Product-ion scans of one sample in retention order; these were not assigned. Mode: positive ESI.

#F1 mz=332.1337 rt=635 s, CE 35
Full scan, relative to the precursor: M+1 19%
108.1266(3)
136.0816(2)
152.1147(7)
314.1552(100)

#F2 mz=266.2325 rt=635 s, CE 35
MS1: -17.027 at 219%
166.0438(13)
167.1095(14)
173.9018(8)
202.0719(59)
203.1207(13)
222.1295(8)
238.0574(100)
239.1590(11)
248.0843(11)
249.0323(14)

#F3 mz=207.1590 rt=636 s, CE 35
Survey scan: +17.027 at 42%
89.0833(22)
101.1062(2)
133.1214(47)
145.1752(32)
147.1805(2)
151.0809(100)
165.1784(2)
179.1707(2)
189.1070(12)
197.8519(4)

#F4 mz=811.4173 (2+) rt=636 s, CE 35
666.4913(12)
680.2463(55)
681.0208(15)
722.8082(14)
736.7286(100)
737.5409(33)
788.5104(28)
793.6627(10)
1164.4827(9)
1165.5117(19)

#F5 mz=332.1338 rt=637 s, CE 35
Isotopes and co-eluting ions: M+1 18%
108.1146(3)
136.0585(2)
152.1498(8)
170.0954(7)
314.2401(100)

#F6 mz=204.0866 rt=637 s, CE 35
96.0237(24)
114.0972(66)
126.1301(54)
138.1366(31)
156.0618(36)
163.1107(86)
168.0111(100)
172.0874(12)
180.9360(19)
186.1523(67)

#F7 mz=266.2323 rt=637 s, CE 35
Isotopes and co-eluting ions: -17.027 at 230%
166.1100(13)
167.1163(12)
201.9788(66)
219.8928(5)
229.8692(4)
238.0251(100)
239.0048(10)
248.1384(12)
249.0366(7)
250.8593(7)

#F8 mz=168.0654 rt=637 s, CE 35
109.1150(17)
110.1373(8)
124.0356(6)
126.1001(33)
127.0870(32)
145.1600(55)
147.1407(27)
150.0691(100)
151.1584(11)
158.8048(23)

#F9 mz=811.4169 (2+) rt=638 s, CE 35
666.1693(9)
680.2471(41)
680.9662(12)
722.8637(13)
736.9725(100)
788.4999(19)
793.6636(8)
1066.4163(6)
1165.5165(13)
1222.5071(6)

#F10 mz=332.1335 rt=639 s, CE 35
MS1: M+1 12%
136.0436(2)
152.0359(6)
170.1760(9)
314.1419(100)

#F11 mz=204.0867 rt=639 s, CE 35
114.0011(58)
126.1256(51)
138.0990(23)
150.1434(10)
156.1210(30)
162.1667(13)
163.0220(85)
168.1254(100)
181.0352(25)
186.1213(66)

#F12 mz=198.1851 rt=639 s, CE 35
69.0859(57)
81.1113(71)
83.0787(100)
86.0974(22)
93.1203(47)
111.0921(44)
114.1073(36)
135.1590(18)
163.1637(28)
180.1431(66)

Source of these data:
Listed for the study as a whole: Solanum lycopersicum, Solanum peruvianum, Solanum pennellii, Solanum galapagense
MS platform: LTQ-FT (Thermo Fisher Scientific)
Run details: cultivar: LA1777; tissue: fruit; organism: Solanum habrochaites
Dataset: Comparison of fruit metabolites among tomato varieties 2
